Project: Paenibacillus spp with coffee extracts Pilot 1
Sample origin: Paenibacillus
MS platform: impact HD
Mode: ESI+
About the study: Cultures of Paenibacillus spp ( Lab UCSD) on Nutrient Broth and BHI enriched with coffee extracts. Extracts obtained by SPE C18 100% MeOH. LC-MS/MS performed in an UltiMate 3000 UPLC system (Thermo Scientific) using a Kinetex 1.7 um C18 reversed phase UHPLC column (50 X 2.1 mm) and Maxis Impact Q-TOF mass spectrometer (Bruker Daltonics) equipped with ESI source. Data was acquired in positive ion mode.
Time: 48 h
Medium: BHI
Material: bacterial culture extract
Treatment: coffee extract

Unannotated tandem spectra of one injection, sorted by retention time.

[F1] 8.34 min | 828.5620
685.4362 (17), 686.4459 (6), 811.0618 (32), 811.3133 (43), 811.5612 (49), 811.8149 (32), 812.0638 (14), 812.3151 (8), 825.5721 (57), 825.8214 (91), 826.0724 (100), 826.3235 (64), 826.5732 (41), 826.8245 (26)

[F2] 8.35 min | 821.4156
158.1270 (4), 685.4370 (100), 686.4410 (48), 687.4474 (11)

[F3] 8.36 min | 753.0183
88.0757 (6), 685.4372 (100), 686.4406 (49), 687.4424 (14), 753.0166 (13)

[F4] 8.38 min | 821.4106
158.1258 (4), 685.4340 (100), 686.4377 (39), 687.4423 (9)

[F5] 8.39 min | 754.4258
88.0748 (3), 685.4333 (100), 686.4371 (37), 687.4401 (10)

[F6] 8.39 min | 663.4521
104.9572 (4), 383.1275 (15), 384.1361 (3), 439.1956 (46), 440.1990 (8), 495.2590 (100), 496.2624 (35), 497.2692 (10), 551.3224 (41), 552.3237 (16), 607.3870 (19), 608.3879 (10), 609.4025 (3), 663.4532 (9)

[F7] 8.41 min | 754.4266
685.4344 (100), 686.4377 (35), 687.4410 (10)

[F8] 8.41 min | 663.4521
176.0423 (4), 186.9698 (3), 328.0713 (3), 383.1289 (10), 439.1928 (32), 440.1987 (13), 441.2026 (4), 495.2598 (100), 496.2629 (27), 551.3234 (58), 552.3253 (19), 607.3878 (23), 608.3910 (10), 663.4550 (9)

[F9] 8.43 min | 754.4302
88.0749 (3), 685.4379 (100), 686.4407 (35), 687.4464 (9)

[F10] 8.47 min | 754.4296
88.0755 (3), 685.4373 (100), 686.4415 (37), 687.4430 (8)

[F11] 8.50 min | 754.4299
88.0747 (4), 685.4376 (100), 686.4418 (32), 687.4445 (7), 739.0112 (2)

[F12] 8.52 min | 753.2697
88.0755 (13), 380.2389 (2), 496.3248 (3), 519.2623 (2), 525.3520 (2), 612.4091 (3), 685.4368 (100), 686.4396 (49), 687.4435 (11), 688.4478 (3), 738.7500 (3), 739.0080 (4), 739.2626 (3), 753.2678 (85)

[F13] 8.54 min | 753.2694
88.0758 (11), 467.3006 (3), 554.3730 (3), 554.8660 (3), 685.4374 (71), 686.4406 (41), 687.4454 (10), 699.4811 (2), 738.5129 (3), 738.7659 (3), 739.0110 (3), 739.2551 (3), 750.3127 (3), 753.2679 (100)

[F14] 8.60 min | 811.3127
415.9350 (3), 454.9623 (3), 493.6605 (3), 753.0170 (4), 753.2739 (4), 753.5187 (5), 753.7686 (3), 764.2826 (3), 767.5281 (6), 767.7779 (9), 768.0259 (10), 768.2789 (4), 768.5256 (3), 811.3110 (100)

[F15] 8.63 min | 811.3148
409.2592 (2), 435.2789 (2), 473.9757 (3), 496.3290 (2), 753.0187 (2), 753.2693 (3), 753.5190 (4), 753.7714 (3), 764.2715 (3), 767.5224 (4), 767.7798 (7), 768.0320 (7), 768.2840 (5), 811.3138 (100)

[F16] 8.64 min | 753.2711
88.0765 (5), 435.2804 (3), 525.8434 (2), 532.3579 (2), 554.3718 (3), 685.4387 (38), 686.4429 (24), 687.4446 (5), 738.5132 (3), 738.7634 (3), 739.0087 (2), 749.9064 (2), 750.3090 (3), 753.2695 (100)

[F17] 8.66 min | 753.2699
88.0758 (8), 525.3510 (3), 554.3719 (3), 612.4132 (2), 685.4380 (36), 686.4429 (18), 687.4443 (5), 699.4778 (3), 738.5146 (4), 738.7589 (4), 739.0184 (4), 739.2609 (3), 750.1178 (3), 753.2680 (100)

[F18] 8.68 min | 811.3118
409.2549 (2), 435.2790 (3), 493.3228 (3), 583.3864 (2), 753.0105 (2), 753.2654 (5), 753.5261 (4), 767.5238 (8), 767.7798 (9), 768.0297 (8), 768.2845 (5), 768.5300 (3), 793.5422 (3), 811.3111 (100)

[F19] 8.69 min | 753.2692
88.0750 (7), 438.2765 (2), 467.3080 (3), 554.3678 (3), 612.4143 (3), 641.9349 (3), 670.9634 (3), 685.4366 (42), 686.4392 (19), 687.4482 (6), 738.7594 (3), 750.1088 (2), 750.3039 (3), 753.2686 (100)

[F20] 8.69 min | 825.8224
686.4417 (15), 767.7748 (6), 768.0283 (8), 811.0590 (28), 811.3101 (51), 811.5604 (49), 811.8105 (36), 812.0619 (17), 812.3099 (8), 822.3160 (10), 822.5640 (13), 822.8207 (10), 823.3204 (6), 825.8231 (100)

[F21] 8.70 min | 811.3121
473.9732 (3), 512.6751 (3), 525.3473 (4), 699.4793 (3), 753.0179 (4), 753.2692 (5), 753.5189 (4), 753.7754 (4), 767.5287 (9), 767.7807 (8), 768.0291 (7), 768.2830 (5), 768.5280 (4), 811.3105 (100)

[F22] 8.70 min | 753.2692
88.0756 (8), 254.9666 (3), 435.2786 (3), 641.4323 (3), 641.9391 (3), 685.4355 (36), 686.4418 (18), 687.4395 (3), 699.4817 (2), 738.7545 (3), 739.0099 (3), 750.1141 (2), 750.5069 (3), 753.2686 (100)

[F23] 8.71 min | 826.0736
686.4396 (15), 687.4452 (8), 767.7770 (7), 768.0305 (8), 811.0601 (29), 811.3134 (49), 811.5613 (56), 811.8114 (36), 812.0613 (24), 812.3054 (8), 822.5686 (9), 822.8185 (13), 823.3224 (7), 826.0739 (100)

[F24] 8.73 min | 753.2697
88.0750 (6), 467.3012 (5), 474.3065 (3), 496.3262 (3), 641.4343 (3), 685.4380 (33), 686.4393 (14), 687.4517 (4), 699.4826 (3), 738.7601 (5), 739.0140 (3), 750.3096 (4), 750.5168 (4), 753.2687 (100)

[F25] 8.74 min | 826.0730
686.4353 (11), 767.7766 (6), 811.0576 (22), 811.3109 (43), 811.5621 (49), 811.8112 (34), 812.0647 (16), 812.3137 (12), 822.3140 (8), 822.5657 (10), 822.8192 (11), 823.3172 (7), 823.5659 (6), 826.0713 (100)

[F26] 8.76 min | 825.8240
686.4412 (15), 768.0273 (6), 782.2846 (8), 811.0617 (32), 811.3120 (44), 811.5638 (48), 811.8132 (32), 812.0704 (14), 812.3115 (7), 822.3226 (7), 822.5714 (10), 822.8204 (9), 823.0629 (9), 825.8228 (100)

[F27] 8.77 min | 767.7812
102.0938 (12), 685.4385 (27), 686.4400 (11), 753.0208 (26), 753.2673 (39), 753.5225 (38), 753.7684 (26), 754.0211 (10), 764.0238 (5), 764.2764 (21), 764.5274 (27), 764.7747 (16), 765.0221 (5), 767.7790 (100)

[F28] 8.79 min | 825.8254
686.4409 (13), 782.2895 (7), 811.0649 (22), 811.3138 (47), 811.5638 (46), 811.8160 (32), 812.0659 (16), 812.3182 (8), 822.3241 (11), 822.5687 (10), 822.8188 (10), 823.0689 (7), 823.3276 (6), 825.8242 (100)

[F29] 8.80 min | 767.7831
102.0940 (14), 685.4402 (25), 686.4417 (10), 753.0208 (23), 753.2719 (35), 753.5234 (48), 753.7730 (27), 754.0200 (13), 764.0303 (5), 764.2791 (24), 764.5272 (27), 764.7824 (15), 765.0320 (8), 767.7822 (100)

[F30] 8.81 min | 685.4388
685.4382 (100)

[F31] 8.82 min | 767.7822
102.0940 (13), 685.4378 (29), 686.4380 (13), 753.0203 (26), 753.2671 (49), 753.5191 (37), 753.7728 (32), 764.0293 (11), 764.2767 (21), 764.5298 (27), 764.7773 (17), 765.0251 (6), 765.2826 (6), 767.7809 (100)

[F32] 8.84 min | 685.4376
685.4368 (100)

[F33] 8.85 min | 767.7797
102.0951 (15), 685.4362 (26), 686.4444 (10), 753.0170 (29), 753.2722 (34), 753.5209 (40), 753.7710 (22), 754.0204 (14), 764.0204 (8), 764.2748 (26), 764.5247 (23), 764.7766 (19), 765.0231 (8), 767.7798 (100)

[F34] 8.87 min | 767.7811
102.0938 (10), 685.4381 (22), 686.4392 (11), 753.0179 (25), 753.2676 (46), 753.5198 (34), 753.7704 (20), 754.0236 (9), 754.2698 (7), 764.2765 (19), 764.5273 (26), 764.7813 (12), 765.0370 (9), 767.7791 (100)

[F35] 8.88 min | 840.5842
811.3135 (31), 811.5597 (24), 825.5712 (62), 825.8251 (81), 826.0745 (100), 826.3217 (45), 826.5737 (40), 836.8322 (82), 837.0814 (87), 837.3305 (93), 837.5781 (64), 837.8306 (35), 838.0765 (19), 840.5872 (98)

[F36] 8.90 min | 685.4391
685.4385 (100)

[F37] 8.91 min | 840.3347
811.3144 (16), 825.5705 (44), 825.8235 (77), 826.0765 (70), 826.3260 (37), 826.5765 (27), 836.5831 (34), 836.8290 (64), 837.0815 (100), 837.3285 (81), 837.5826 (44), 837.8326 (25), 838.0828 (14), 840.3336 (88)

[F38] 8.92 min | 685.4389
685.4388 (100)

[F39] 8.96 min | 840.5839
811.3139 (27), 811.5575 (22), 825.5715 (55), 825.8216 (94), 826.0738 (95), 826.3236 (67), 826.5739 (31), 826.8220 (24), 836.8273 (70), 837.0780 (100), 837.3306 (85), 837.5767 (53), 837.8273 (45), 840.5833 (100)

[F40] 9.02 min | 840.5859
811.0640 (16), 811.3170 (15), 811.5634 (18), 825.5768 (52), 825.8232 (73), 826.0756 (83), 826.3260 (66), 826.5766 (23), 836.8302 (56), 837.0789 (69), 837.3301 (78), 837.5845 (47), 837.8321 (24), 840.5859 (100)

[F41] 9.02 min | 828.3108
753.2701 (7), 767.7864 (8), 811.0619 (22), 811.3162 (41), 811.5665 (38), 811.8163 (25), 812.0671 (11), 812.3216 (5), 825.3238 (7), 825.5753 (61), 825.8256 (95), 826.0749 (100), 826.3284 (75), 826.5778 (49)

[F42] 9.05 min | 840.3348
811.3078 (16), 825.5769 (41), 825.8215 (73), 826.0760 (68), 826.3237 (61), 826.5749 (33), 836.5786 (30), 836.8309 (81), 837.0815 (100), 837.3287 (78), 837.5795 (48), 837.8317 (28), 838.0848 (18), 840.3337 (84)

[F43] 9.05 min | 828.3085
767.7854 (5), 782.5458 (4), 811.0608 (24), 811.3110 (45), 811.5616 (44), 811.8148 (25), 812.0635 (18), 812.3106 (7), 812.5632 (6), 825.5729 (61), 825.8246 (88), 826.0746 (100), 826.3254 (77), 826.5739 (49)

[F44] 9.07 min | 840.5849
811.3127 (16), 825.5753 (51), 825.8221 (74), 826.0734 (100), 826.3229 (64), 826.5801 (22), 826.8206 (17), 836.5775 (22), 836.8286 (48), 837.0762 (92), 837.3245 (72), 837.5783 (51), 837.8251 (28), 840.5846 (97)

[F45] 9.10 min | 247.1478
83.0199 (5), 107.0275 (13), 124.0556 (100), 148.0582 (34), 165.0874 (10)

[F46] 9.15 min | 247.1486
83.0230 (4), 107.0247 (6), 124.0555 (100), 125.0625 (4), 148.0600 (24), 165.0874 (11)

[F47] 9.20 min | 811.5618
104.9565 (8), 172.9520 (8), 228.9643 (8), 254.9626 (10), 467.2948 (12), 753.0178 (7), 753.5227 (13), 753.7628 (12), 754.0191 (9), 767.5258 (12), 767.7753 (17), 768.0269 (26), 768.2844 (9), 811.5598 (100)

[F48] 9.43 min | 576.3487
110.0380 (43), 116.0380 (12), 138.0365 (10), 178.1104 (25), 183.1252 (60), 211.1236 (63), 217.0969 (19), 223.1352 (100), 235.0996 (10), 251.1335 (65), 252.1349 (14), 314.1590 (10), 326.1932 (16), 327.1973 (10)

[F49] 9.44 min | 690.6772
120.0488 (26), 195.0895 (17), 212.1183 (16), 226.0993 (28), 269.0893 (21), 278.1352 (19), 296.1456 (18), 323.1588 (22), 331.1487 (41), 395.2211 (17), 428.2066 (100), 429.2096 (27), 673.3444 (18), 682.3514 (15)

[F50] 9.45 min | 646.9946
120.0491 (25), 195.0906 (19), 226.0981 (28), 266.1087 (30), 278.1355 (20), 296.1474 (23), 323.1577 (22), 331.1495 (41), 363.1678 (21), 395.2189 (24), 419.7105 (29), 428.2069 (100), 429.2063 (20), 558.2862 (19)

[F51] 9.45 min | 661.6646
120.0492 (18), 147.0482 (15), 195.0895 (9), 244.1110 (88), 245.1139 (11), 269.0920 (18), 278.1333 (15), 296.1458 (15), 341.1694 (100), 342.1722 (21), 363.1666 (10), 395.2213 (12), 397.1583 (12), 485.2339 (10)

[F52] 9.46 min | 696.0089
120.0488 (25), 195.0912 (19), 212.1178 (13), 226.0978 (22), 278.1346 (14), 296.1442 (16), 323.1593 (21), 331.1497 (38), 377.2077 (11), 388.1576 (14), 395.2216 (22), 428.2066 (100), 429.2089 (24), 493.2325 (14)

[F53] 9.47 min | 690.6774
120.0492 (23), 195.0908 (21), 226.0982 (28), 269.0900 (24), 296.1458 (21), 323.1577 (23), 331.1497 (44), 380.1611 (17), 395.2213 (18), 397.1570 (18), 428.2069 (100), 429.2088 (25), 673.3433 (17), 682.3499 (18)

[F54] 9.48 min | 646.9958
120.0486 (35), 226.0997 (35), 266.1084 (39), 278.1353 (26), 296.1466 (24), 323.1594 (25), 331.1504 (53), 363.1671 (29), 395.2200 (31), 419.7140 (30), 420.2136 (23), 428.2068 (100), 558.2873 (24), 616.8286 (27)

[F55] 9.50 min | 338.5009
70.0257 (25), 84.0433 (20), 110.0380 (100), 120.0489 (15), 129.0718 (31), 130.0554 (20), 147.0846 (24), 217.1118 (16), 226.1351 (11), 240.1089 (12), 244.1463 (53), 266.1436 (14), 274.9584 (11), 292.9700 (11)

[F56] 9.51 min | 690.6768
120.0488 (22), 195.0897 (17), 226.0992 (22), 269.0907 (28), 278.1340 (15), 323.1573 (23), 331.1490 (40), 380.1603 (14), 395.2204 (16), 397.1560 (16), 428.2061 (100), 429.2078 (24), 485.2343 (15), 673.3426 (20)

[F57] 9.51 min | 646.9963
120.0488 (43), 195.0911 (27), 226.0990 (39), 235.0990 (24), 266.1069 (37), 278.1350 (26), 323.1578 (29), 331.1495 (53), 363.1665 (31), 395.2220 (25), 419.7111 (29), 428.2068 (100), 429.2104 (29), 616.8321 (26)

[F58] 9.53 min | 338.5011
70.0255 (22), 84.0435 (24), 110.0382 (100), 120.0492 (16), 129.0714 (30), 130.0559 (17), 147.0847 (27), 217.1122 (21), 226.1356 (12), 244.1472 (54), 248.1332 (10), 266.1453 (14), 274.9608 (10), 292.9710 (17)

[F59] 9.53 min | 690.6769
120.0489 (28), 195.0901 (18), 226.0983 (25), 269.0901 (17), 278.1349 (18), 296.1449 (14), 323.1600 (23), 331.1489 (43), 397.1556 (16), 428.2065 (100), 429.2088 (22), 485.2356 (18), 673.3418 (14), 682.3515 (16)

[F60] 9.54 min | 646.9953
120.0491 (38), 195.0894 (31), 226.0979 (33), 266.1071 (47), 278.1336 (35), 323.1567 (28), 331.1488 (58), 363.1644 (33), 395.2200 (28), 419.7116 (27), 428.2079 (100), 429.2083 (36), 616.8287 (29), 628.2922 (26)

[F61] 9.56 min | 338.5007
70.0251 (18), 84.0438 (18), 110.0381 (100), 120.0490 (14), 129.0722 (29), 130.0563 (16), 147.0842 (29), 217.1121 (16), 226.1354 (9), 244.1478 (49), 245.1500 (10), 256.9462 (10), 292.9707 (16), 313.1737 (9)

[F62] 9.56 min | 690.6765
120.0491 (28), 212.1175 (16), 226.0993 (27), 269.0897 (19), 278.1342 (19), 323.1592 (24), 331.1483 (36), 380.1613 (16), 395.2194 (17), 397.1568 (15), 428.2069 (100), 429.2090 (22), 526.2659 (16), 673.3439 (17)

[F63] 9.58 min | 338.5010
70.0251 (19), 84.0436 (22), 110.0381 (100), 120.0491 (13), 129.0716 (29), 130.0560 (20), 147.0847 (29), 217.1128 (16), 226.1357 (10), 244.1471 (50), 266.1426 (13), 274.9593 (9), 292.9703 (18), 313.1732 (11)

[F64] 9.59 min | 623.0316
289.9293 (8), 331.9418 (11), 351.9496 (9), 393.9612 (24), 413.9690 (15), 415.9644 (15), 455.9806 (22), 457.9756 (6), 475.9873 (23), 477.9839 (43), 540.0027 (100), 541.0043 (11), 558.0151 (32), 623.0307 (89)

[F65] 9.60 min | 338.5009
70.0252 (18), 84.0438 (24), 110.0382 (100), 120.0499 (15), 129.0715 (28), 130.0559 (18), 147.0845 (29), 217.1129 (14), 226.1344 (12), 240.1118 (10), 244.1468 (50), 266.1433 (11), 274.9583 (13), 292.9711 (15)

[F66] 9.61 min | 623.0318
289.9278 (7), 331.9410 (13), 351.9490 (11), 393.9624 (20), 413.9691 (15), 415.9646 (13), 455.9821 (18), 457.9778 (6), 475.9880 (20), 477.9844 (35), 540.0030 (100), 541.0040 (9), 558.0142 (32), 623.0317 (79)

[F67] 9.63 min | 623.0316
269.9219 (6), 289.9291 (7), 331.9417 (14), 351.9498 (9), 393.9614 (23), 413.9691 (18), 415.9646 (13), 455.9812 (23), 475.9875 (24), 477.9836 (36), 540.0029 (100), 541.0059 (9), 558.0135 (33), 623.0314 (77)

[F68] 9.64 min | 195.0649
70.9183 (13), 72.8980 (34), 83.0227 (10), 110.0381 (40), 111.9519 (11), 114.9151 (13), 123.0116 (16), 132.9285 (94), 138.0371 (100), 142.9257 (22), 150.9410 (84), 155.9469 (13), 173.9601 (11), 195.0647 (27)

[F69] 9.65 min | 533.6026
70.0252 (40), 110.0384 (77), 115.0551 (22), 116.0383 (100), 120.0490 (20), 129.0717 (58), 136.0462 (31), 169.1072 (24), 226.1351 (39), 227.0846 (55), 266.1460 (19), 320.1488 (17), 326.1593 (15), 395.1922 (20)

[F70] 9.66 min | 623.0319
289.9286 (7), 331.9416 (14), 351.9496 (11), 393.9617 (23), 413.9692 (17), 415.9648 (15), 455.9812 (22), 457.9760 (8), 475.9879 (24), 477.9833 (42), 540.0035 (100), 541.0054 (10), 558.0142 (34), 623.0314 (81)

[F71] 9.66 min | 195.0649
70.9181 (12), 72.8974 (22), 110.0381 (45), 111.9520 (9), 114.9154 (13), 123.0117 (18), 132.9284 (71), 138.0368 (100), 142.9249 (21), 150.9415 (63), 155.9462 (12), 168.9532 (8), 173.9590 (8), 195.0647 (28)

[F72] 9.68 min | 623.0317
289.9288 (7), 331.9423 (14), 351.9492 (11), 393.9614 (24), 413.9689 (15), 415.9653 (15), 455.9816 (20), 457.9767 (8), 475.9881 (23), 477.9837 (36), 540.0026 (100), 541.0059 (8), 558.0141 (32), 623.0314 (78)

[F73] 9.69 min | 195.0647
70.0245 (8), 70.9177 (8), 72.8981 (17), 83.0225 (13), 110.0380 (46), 111.9516 (9), 114.9162 (7), 123.0119 (11), 132.9283 (61), 138.0372 (100), 142.9255 (13), 150.9406 (44), 155.9473 (10), 195.0648 (23)

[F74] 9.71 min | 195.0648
70.0255 (14), 70.9182 (7), 72.8978 (13), 83.0225 (10), 93.0091 (5), 110.0381 (55), 123.0117 (13), 124.0804 (5), 132.9282 (46), 138.0368 (100), 142.9250 (10), 150.9410 (40), 154.0453 (7), 195.0645 (23)

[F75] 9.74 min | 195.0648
70.0254 (10), 70.9180 (7), 72.8974 (16), 83.0226 (13), 93.0090 (6), 98.0251 (7), 110.0383 (44), 123.0116 (16), 132.9280 (33), 138.0370 (100), 142.9256 (8), 150.9408 (32), 154.0459 (7), 195.0642 (23)

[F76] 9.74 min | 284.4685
70.0250 (15), 110.0379 (100), 156.0496 (44), 162.0760 (13), 166.0347 (8), 169.0728 (8), 185.0785 (9), 207.1027 (11), 211.0975 (46), 217.0881 (7), 228.1251 (15), 231.1035 (10), 235.0992 (28), 253.1130 (7)

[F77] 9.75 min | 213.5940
70.0253 (16), 83.0229 (9), 93.0092 (11), 95.0253 (6), 110.0382 (100), 111.0415 (5), 112.0531 (5), 132.9290 (15), 142.9255 (6), 150.9410 (14), 156.0493 (23), 162.0763 (11), 207.1034 (5), 211.0976 (12)

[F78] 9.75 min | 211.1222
70.0251 (18), 83.0229 (15), 93.0087 (14), 95.0245 (6), 98.0247 (10), 110.0383 (100), 111.0404 (5), 132.9276 (7), 138.0980 (10), 150.9409 (7), 154.0473 (6), 156.0488 (8), 162.0764 (8), 211.1227 (9)

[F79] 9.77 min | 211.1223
70.0253 (22), 83.0231 (24), 93.0087 (24), 95.0247 (8), 98.0251 (9), 110.0379 (100), 111.0409 (8), 132.9276 (7), 138.0988 (8), 150.9409 (12), 154.0476 (8), 156.0499 (15), 162.0760 (13), 211.1238 (10)

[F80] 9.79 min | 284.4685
70.0253 (14), 93.0089 (8), 110.0381 (100), 152.0427 (6), 156.0497 (38), 162.0765 (8), 166.0347 (6), 169.0774 (7), 185.0793 (7), 207.1026 (9), 211.0979 (44), 228.1245 (14), 231.1059 (12), 235.1001 (26)

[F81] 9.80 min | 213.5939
70.0254 (14), 83.0232 (8), 93.0094 (9), 95.0248 (7), 110.0381 (100), 111.0414 (5), 112.0538 (4), 132.9278 (20), 142.9246 (4), 150.9417 (12), 152.0428 (4), 156.0501 (21), 162.0756 (12), 211.0980 (10)

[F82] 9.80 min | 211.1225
70.0252 (20), 83.0229 (20), 93.0093 (19), 95.0249 (7), 98.0250 (7), 110.0380 (100), 111.0402 (8), 132.9276 (11), 138.0994 (7), 150.9412 (9), 154.0462 (11), 156.0498 (16), 162.0764 (11), 211.1233 (6)

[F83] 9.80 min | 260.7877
70.0249 (22), 93.0091 (6), 98.9404 (62), 110.0382 (100), 111.0408 (7), 112.0542 (8), 116.9539 (19), 130.9718 (7), 134.9671 (12), 156.0502 (40), 162.0761 (14), 166.0352 (10), 207.1023 (11), 235.0998 (22)

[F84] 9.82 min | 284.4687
70.0257 (17), 110.0381 (100), 111.0410 (9), 156.0496 (53), 162.0757 (9), 169.0736 (10), 185.0795 (8), 207.1035 (10), 211.0977 (51), 217.0882 (8), 228.1252 (18), 231.1043 (10), 235.0998 (31), 253.1111 (9)

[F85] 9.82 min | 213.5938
70.0253 (12), 83.0226 (9), 93.0092 (9), 95.0256 (5), 110.0382 (100), 111.0426 (4), 112.0538 (4), 132.9284 (16), 150.9415 (17), 152.0430 (4), 156.0498 (19), 162.0767 (11), 207.1023 (4), 211.0972 (8)

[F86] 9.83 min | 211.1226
70.0252 (22), 83.0223 (19), 93.0088 (20), 95.0262 (6), 98.0257 (7), 110.0383 (100), 111.0411 (7), 132.9282 (11), 138.0992 (6), 150.9406 (11), 154.0471 (12), 156.0495 (11), 162.0755 (8), 211.1223 (8)

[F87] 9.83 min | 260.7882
70.0259 (12), 83.0233 (8), 98.9407 (43), 110.0384 (100), 111.0435 (12), 112.0539 (11), 116.9537 (19), 130.9711 (6), 134.9663 (9), 156.0497 (35), 162.0757 (18), 166.0349 (5), 207.1042 (10), 235.0999 (21)

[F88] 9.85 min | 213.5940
70.0251 (16), 83.0232 (13), 93.0094 (14), 95.0250 (7), 110.0381 (100), 111.0414 (6), 132.9287 (24), 142.9257 (6), 150.9412 (25), 152.0444 (5), 156.0497 (18), 162.0769 (10), 207.1020 (5), 211.0984 (8)

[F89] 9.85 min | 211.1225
70.0255 (27), 72.8977 (7), 83.0228 (22), 93.0087 (23), 95.0257 (9), 98.0254 (10), 110.0382 (100), 132.9283 (15), 138.0986 (12), 150.9415 (19), 154.0461 (10), 156.0502 (13), 162.0767 (9), 211.1218 (16)

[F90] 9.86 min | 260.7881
70.0250 (15), 98.9402 (47), 110.0382 (100), 111.0431 (14), 112.0538 (8), 116.9536 (15), 130.9715 (7), 134.9683 (7), 156.0496 (40), 162.0756 (23), 207.1016 (10), 217.0871 (6), 235.0996 (19), 249.1273 (6)

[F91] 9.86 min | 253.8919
70.0254 (27), 84.0432 (29), 98.9402 (8), 110.0380 (100), 112.0539 (8), 129.0716 (15), 132.9279 (30), 150.9413 (28), 155.9464 (10), 156.0497 (44), 176.0934 (13), 191.9479 (9), 195.0892 (8), 231.1043 (24)
